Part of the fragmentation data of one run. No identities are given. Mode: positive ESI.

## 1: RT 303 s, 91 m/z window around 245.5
Mz=237.101 | h=100; Mz=276.174 | h=27; Mz=237.604 | h=26; Mz=213.098 | h=19; Mz=223.062 | h=16; Mz=261.094 | h=16; Mz=342.154 | h=11; Mz=276.513 | h=11; Mz=238.103 | h=9; Mz=267.062 | h=8; Mz=221.100 | h=8; Mz=245.100 | h=7; Mz=188.067 | h=7; Mz=236.094 | h=7; Mz=281.048 | h=6; Mz=279.156 | h=6; Mz=149.021 | h=6; Mz=269.103 | h=5

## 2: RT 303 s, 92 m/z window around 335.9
Mz=379.549 | h=100; Mz=379.883 | h=48; Mz=329.148 | h=27; Mz=444.759 | h=20; Mz=380.218 | h=16; Mz=221.126 | h=9; Mz=281.048 | h=8; Mz=445.259 | h=8; Mz=136.073 | h=8; Mz=518.291 | h=7; Mz=297.079 | h=5; Mz=330.149 | h=5; Mz=380.549 | h=5; Mz=518.792 | h=4; Mz=629.317 | h=3; Mz=342.154 | h=3; Mz=249.121 | h=3; Mz=341.690 | h=3

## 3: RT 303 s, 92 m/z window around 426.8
Mz=390.226 | h=100; Mz=473.192 | h=81; Mz=469.208 | h=52; Mz=392.200 | h=35; Mz=444.757 | h=29; Mz=404.178 | h=27; Mz=391.227 | h=24; Mz=201.121 | h=24; Mz=413.758 | h=22; Mz=132.100 | h=20; Mz=566.360 | h=18; Mz=386.202 | h=17; Mz=474.198 | h=16; Mz=470.213 | h=15; Mz=136.073 | h=14; Mz=389.827 | h=13; Mz=269.103 | h=13; Mz=390.028 | h=12

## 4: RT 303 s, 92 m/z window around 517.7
Mz=487.277 | h=100; Mz=487.031 | h=89; Mz=441.796 | h=52; Mz=488.267 | h=28; Mz=445.797 | h=27; Mz=486.258 | h=27; Mz=487.527 | h=27; Mz=442.796 | h=25; Mz=554.950 | h=23; Mz=521.173 | h=22; Mz=576.269 | h=22; Mz=489.195 | h=21; Mz=487.790 | h=20; Mz=490.279 | h=17; Mz=518.286 | h=17; Mz=555.297 | h=16; Mz=752.890 | h=15; Mz=507.249 | h=15

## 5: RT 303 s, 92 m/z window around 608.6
Mz=568.813 | h=100; Mz=586.791 | h=93; Mz=587.295 | h=52; Mz=569.316 | h=48; Mz=756.349 | h=25; Mz=587.790 | h=22; Mz=940.434 | h=21; Mz=233.146 | h=16; Mz=512.236 | h=16; Mz=888.511 | h=12; Mz=221.125 | h=11; Mz=569.817 | h=10; Mz=1041.480 | h=9; Mz=132.100 | h=9; Mz=941.439 | h=9; Mz=889.509 | h=8; Mz=1023.469 | h=8; Mz=922.420 | h=8

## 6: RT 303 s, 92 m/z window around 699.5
Mz=706.336 | h=100; Mz=605.763 | h=26; Mz=707.338 | h=24; Mz=528.273 | h=23; Mz=525.261 | h=15; Mz=129.099 | h=13; Mz=682.367 | h=12; Mz=708.348 | h=11; Mz=583.753 | h=11; Mz=707.363 | h=10; Mz=815.334 | h=9; Mz=182.079 | h=9; Mz=606.258 | h=9; Mz=641.345 | h=9; Mz=642.353 | h=8; Mz=511.248 | h=8; Mz=613.750 | h=7; Mz=1173.584 | h=7

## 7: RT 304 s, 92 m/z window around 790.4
Mz=831.928 | h=100; Mz=832.424 | h=89; Mz=826.511 | h=61; Mz=807.388 | h=55; Mz=668.541 | h=50; Mz=599.640 | h=47; Mz=811.369 | h=47; Mz=204.085 | h=41; Mz=683.593 | h=39; Mz=694.599 | h=36; Mz=651.589 | h=35; Mz=832.909 | h=33; Mz=674.465 | h=33; Mz=668.225 | h=31; Mz=664.576 | h=31; Mz=635.652 | h=30; Mz=577.622 | h=30; Mz=689.527 | h=30

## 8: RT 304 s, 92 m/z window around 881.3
Mz=870.476 | h=100; Mz=871.471 | h=42; Mz=1173.490 | h=29; Mz=1174.482 | h=22; Mz=769.408 | h=16; Mz=943.392 | h=15; Mz=872.482 | h=15; Mz=641.348 | h=14; Mz=873.349 | h=12; Mz=974.427 | h=11; Mz=1072.452 | h=11; Mz=856.455 | h=10; Mz=888.495 | h=10; Mz=815.336 | h=10; Mz=700.311 | h=10; Mz=906.415 | h=9; Mz=1115.525 | h=9; Mz=878.416 | h=9

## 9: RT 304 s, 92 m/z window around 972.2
Mz=870.467 | h=100; Mz=138.052 | h=71; Mz=168.066 | h=59; Mz=204.085 | h=58; Mz=732.006 | h=52; Mz=928.492 | h=52; Mz=974.042 | h=50; Mz=935.492 | h=49; Mz=973.049 | h=48; Mz=804.353 | h=43; Mz=871.465 | h=43; Mz=799.399 | h=41; Mz=984.541 | h=41; Mz=740.607 | h=40; Mz=724.302 | h=39; Mz=838.614 | h=37; Mz=792.479 | h=36; Mz=758.062 | h=36

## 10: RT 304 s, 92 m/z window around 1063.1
Mz=812.692 | h=100; Mz=1159.915 | h=96; Mz=1035.616 | h=90; Mz=755.608 | h=81; Mz=753.593 | h=77; Mz=865.456 | h=74; Mz=858.723 | h=74; Mz=850.450 | h=74; Mz=818.464 | h=64; Mz=915.375 | h=64; Mz=783.664 | h=63; Mz=893.451 | h=59; Mz=871.992 | h=58; Mz=865.559 | h=58; Mz=851.228 | h=57; Mz=690.604 | h=55; Mz=865.344 | h=50; Mz=1047.543 | h=45

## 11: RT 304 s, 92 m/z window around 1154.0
Mz=1136.619 | h=100; Mz=1159.672 | h=49; Mz=1158.608 | h=49; Mz=1138.624 | h=42; Mz=1138.656 | h=38; Mz=877.442 | h=35; Mz=1102.469 | h=34; Mz=886.425 | h=34; Mz=1136.660 | h=33; Mz=1137.613 | h=31; Mz=1137.650 | h=31; Mz=939.836 | h=28; Mz=887.492 | h=28; Mz=1008.486 | h=26; Mz=928.485 | h=25; Mz=867.649 | h=24; Mz=1108.469 | h=24; Mz=839.044 | h=24

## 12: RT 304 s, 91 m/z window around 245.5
Mz=237.099 | h=100; Mz=276.177 | h=63; Mz=223.061 | h=55; Mz=267.060 | h=33; Mz=237.603 | h=28; Mz=281.048 | h=26; Mz=149.021 | h=25; Mz=217.102 | h=24; Mz=182.960 | h=23; Mz=207.028 | h=23; Mz=205.083 | h=22; Mz=261.094 | h=22; Mz=279.157 | h=22; Mz=213.101 | h=19; Mz=276.510 | h=18; Mz=236.095 | h=17; Mz=221.099 | h=15; Mz=188.071 | h=15

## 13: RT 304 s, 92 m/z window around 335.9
Mz=379.549 | h=100; Mz=379.882 | h=54; Mz=329.147 | h=31; Mz=281.048 | h=20; Mz=444.760 | h=20; Mz=380.216 | h=17; Mz=297.081 | h=14; Mz=221.125 | h=12; Mz=136.073 | h=11; Mz=445.262 | h=8; Mz=518.291 | h=7; Mz=341.690 | h=7; Mz=330.149 | h=6; Mz=301.138 | h=6; Mz=282.047 | h=6; Mz=283.047 | h=4; Mz=298.081 | h=4; Mz=120.078 | h=4

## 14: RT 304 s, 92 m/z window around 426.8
Mz=469.210 | h=100; Mz=390.227 | h=28; Mz=470.212 | h=26; Mz=404.179 | h=19; Mz=201.121 | h=19; Mz=418.987 | h=16; Mz=418.735 | h=16; Mz=132.099 | h=16; Mz=471.211 | h=14; Mz=136.073 | h=13; Mz=313.118 | h=13; Mz=426.536 | h=13; Mz=391.531 | h=12; Mz=586.789 | h=12; Mz=473.193 | h=11; Mz=404.512 | h=10; Mz=320.158 | h=10; Mz=512.230 | h=9

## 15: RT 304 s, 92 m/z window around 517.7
Mz=487.284 | h=100; Mz=487.031 | h=94; Mz=485.202 | h=59; Mz=441.799 | h=48; Mz=487.533 | h=36; Mz=445.793 | h=25; Mz=488.268 | h=22; Mz=558.314 | h=19; Mz=203.102 | h=16; Mz=490.273 | h=15; Mz=486.271 | h=15; Mz=654.380 | h=15; Mz=557.977 | h=15; Mz=442.797 | h=14; Mz=443.804 | h=13; Mz=129.100 | h=13; Mz=489.220 | h=13; Mz=486.248 | h=13

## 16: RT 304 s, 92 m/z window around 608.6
Mz=586.791 | h=100; Mz=587.294 | h=55; Mz=568.796 | h=42; Mz=756.349 | h=24; Mz=569.296 | h=23; Mz=940.433 | h=20; Mz=587.792 | h=18; Mz=233.147 | h=17; Mz=512.237 | h=15; Mz=1041.478 | h=11; Mz=941.435 | h=9; Mz=521.240 | h=9; Mz=132.098 | h=8; Mz=201.121 | h=8; Mz=577.783 | h=8; Mz=1023.469 | h=8; Mz=922.421 | h=8; Mz=757.349 | h=8

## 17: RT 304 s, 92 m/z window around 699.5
Mz=605.761 | h=100; Mz=706.339 | h=94; Mz=606.268 | h=48; Mz=707.341 | h=44; Mz=641.359 | h=24; Mz=682.375 | h=21; Mz=528.273 | h=21; Mz=616.760 | h=19; Mz=642.347 | h=18; Mz=613.748 | h=18; Mz=602.723 | h=16; Mz=608.778 | h=16; Mz=1172.575 | h=16; Mz=815.337 | h=15; Mz=606.771 | h=15; Mz=129.100 | h=13; Mz=591.730 | h=12; Mz=670.270 | h=10

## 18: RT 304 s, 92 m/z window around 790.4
Mz=832.427 | h=100; Mz=826.505 | h=54; Mz=831.917 | h=51; Mz=826.536 | h=51; Mz=673.580 | h=49; Mz=653.934 | h=42; Mz=614.683 | h=41; Mz=710.262 | h=40; Mz=636.103 | h=38; Mz=734.191 | h=38; Mz=832.963 | h=36; Mz=818.420 | h=36; Mz=665.622 | h=36; Mz=656.635 | h=36; Mz=592.261 | h=34; Mz=715.880 | h=34; Mz=699.093 | h=33; Mz=624.574 | h=33

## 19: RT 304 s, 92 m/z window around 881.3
Mz=870.477 | h=100; Mz=871.482 | h=47; Mz=1173.486 | h=46; Mz=769.424 | h=35; Mz=1174.492 | h=34; Mz=815.351 | h=29; Mz=1072.445 | h=28; Mz=927.488 | h=25; Mz=641.361 | h=25; Mz=770.412 | h=23; Mz=872.475 | h=20; Mz=785.035 | h=19; Mz=642.353 | h=17; Mz=204.082 | h=15; Mz=877.917 | h=14; Mz=854.413 | h=14; Mz=613.279 | h=14; Mz=182.080 | h=14

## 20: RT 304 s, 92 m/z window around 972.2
Mz=933.446 | h=100; Mz=886.433 | h=61; Mz=870.497 | h=61; Mz=204.084 | h=48; Mz=870.465 | h=47; Mz=949.436 | h=42; Mz=739.122 | h=41; Mz=811.354 | h=41; Mz=805.580 | h=39; Mz=950.463 | h=38; Mz=935.498 | h=38; Mz=876.573 | h=37; Mz=871.460 | h=36; Mz=974.049 | h=36; Mz=756.377 | h=36; Mz=797.062 | h=35; Mz=753.586 | h=34; Mz=954.386 | h=34

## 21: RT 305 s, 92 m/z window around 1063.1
Mz=1046.561 | h=100; Mz=871.499 | h=82; Mz=958.313 | h=80; Mz=823.387 | h=74; Mz=768.640 | h=58; Mz=1029.484 | h=58; Mz=943.409 | h=55; Mz=913.316 | h=54; Mz=738.618 | h=54; Mz=881.945 | h=53; Mz=812.012 | h=51; Mz=771.561 | h=50; Mz=1186.575 | h=48; Mz=882.448 | h=47; Mz=842.557 | h=46; Mz=870.438 | h=44; Mz=799.534 | h=42; Mz=797.526 | h=42

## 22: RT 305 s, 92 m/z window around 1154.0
Mz=1136.634 | h=100; Mz=1174.559 | h=56; Mz=1173.573 | h=49; Mz=1172.598 | h=46; Mz=983.533 | h=32; Mz=1158.615 | h=31; Mz=1137.716 | h=31; Mz=943.349 | h=28; Mz=924.358 | h=28; Mz=904.636 | h=28; Mz=961.284 | h=25; Mz=928.609 | h=25; Mz=912.482 | h=25; Mz=1186.570 | h=25; Mz=138.057 | h=24; Mz=968.322 | h=22; Mz=960.764 | h=22; Mz=915.341 | h=22

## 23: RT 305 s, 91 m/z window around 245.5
Mz=223.062 | h=100; Mz=237.100 | h=82; Mz=276.176 | h=66; Mz=267.061 | h=55; Mz=149.019 | h=50; Mz=281.050 | h=48; Mz=276.514 | h=43; Mz=279.157 | h=42; Mz=207.029 | h=35; Mz=205.083 | h=35; Mz=223.988 | h=34; Mz=217.104 | h=33; Mz=182.958 | h=27; Mz=239.087 | h=26; Mz=141.956 | h=21; Mz=208.941 | h=20; Mz=224.063 | h=19; Mz=254.080 | h=18

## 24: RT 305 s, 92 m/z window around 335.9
Mz=379.547 | h=100; Mz=379.881 | h=46; Mz=281.048 | h=42; Mz=329.148 | h=34; Mz=297.078 | h=29; Mz=444.761 | h=18; Mz=380.218 | h=14; Mz=341.690 | h=12; Mz=282.050 | h=11; Mz=301.138 | h=11; Mz=221.127 | h=10; Mz=136.073 | h=10; Mz=299.069 | h=10; Mz=298.082 | h=8; Mz=312.005 | h=7; Mz=283.047 | h=7; Mz=308.086 | h=6; Mz=448.267 | h=6

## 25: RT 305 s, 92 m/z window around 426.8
Mz=469.210 | h=100; Mz=470.212 | h=23; Mz=418.733 | h=18; Mz=418.985 | h=14; Mz=136.073 | h=13; Mz=313.119 | h=12; Mz=404.180 | h=11; Mz=320.157 | h=10; Mz=201.120 | h=10; Mz=471.207 | h=9; Mz=132.100 | h=8; Mz=586.791 | h=7; Mz=390.226 | h=6; Mz=391.530 | h=6; Mz=419.231 | h=6; Mz=426.538 | h=5; Mz=439.190 | h=4; Mz=370.139 | h=4

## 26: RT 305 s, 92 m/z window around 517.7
Mz=485.202 | h=100; Mz=441.797 | h=58; Mz=487.029 | h=43; Mz=487.273 | h=37; Mz=557.973 | h=24; Mz=442.796 | h=24; Mz=654.380 | h=23; Mz=445.798 | h=23; Mz=486.213 | h=21; Mz=488.257 | h=20; Mz=558.307 | h=19; Mz=490.284 | h=18; Mz=523.776 | h=17; Mz=166.053 | h=17; Mz=486.251 | h=17; Mz=203.100 | h=16; Mz=491.192 | h=16; Mz=329.113 | h=16

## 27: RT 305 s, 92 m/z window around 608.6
Mz=586.792 | h=100; Mz=587.294 | h=54; Mz=568.784 | h=31; Mz=756.348 | h=22; Mz=569.285 | h=19; Mz=940.432 | h=18; Mz=587.796 | h=17; Mz=233.146 | h=17; Mz=512.239 | h=15; Mz=521.241 | h=10; Mz=1041.479 | h=10; Mz=757.353 | h=9; Mz=922.421 | h=8; Mz=941.432 | h=7; Mz=132.100 | h=7; Mz=1023.471 | h=7; Mz=597.775 | h=7; Mz=512.739 | h=7

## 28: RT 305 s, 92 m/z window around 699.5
Mz=605.765 | h=100; Mz=706.335 | h=51; Mz=606.265 | h=50; Mz=528.273 | h=22; Mz=682.368 | h=21; Mz=608.765 | h=21; Mz=707.340 | h=18; Mz=943.396 | h=18; Mz=129.099 | h=17; Mz=583.746 | h=17; Mz=613.751 | h=16; Mz=580.717 | h=16; Mz=1172.590 | h=16; Mz=642.351 | h=16; Mz=624.749 | h=15; Mz=641.357 | h=15; Mz=609.279 | h=14; Mz=529.266 | h=14

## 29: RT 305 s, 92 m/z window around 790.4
Mz=811.368 | h=100; Mz=637.649 | h=65; Mz=781.551 | h=57; Mz=812.371 | h=56; Mz=569.659 | h=52; Mz=630.715 | h=51; Mz=837.460 | h=51; Mz=612.100 | h=51; Mz=797.410 | h=50; Mz=752.458 | h=44; Mz=651.665 | h=43; Mz=366.137 | h=41; Mz=631.649 | h=39; Mz=658.086 | h=38; Mz=590.177 | h=37; Mz=644.168 | h=37; Mz=786.478 | h=37; Mz=601.712 | h=36

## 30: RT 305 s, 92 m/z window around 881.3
Mz=870.474 | h=100; Mz=1173.476 | h=62; Mz=926.373 | h=50; Mz=1174.479 | h=49; Mz=871.474 | h=47; Mz=815.335 | h=44; Mz=899.405 | h=43; Mz=848.493 | h=40; Mz=283.125 | h=38; Mz=927.483 | h=37; Mz=1173.534 | h=34; Mz=642.367 | h=32; Mz=1114.543 | h=32; Mz=1073.445 | h=31; Mz=540.272 | h=30; Mz=1028.506 | h=29; Mz=1027.527 | h=29; Mz=689.301 | h=28

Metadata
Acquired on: TripleTOF 6600
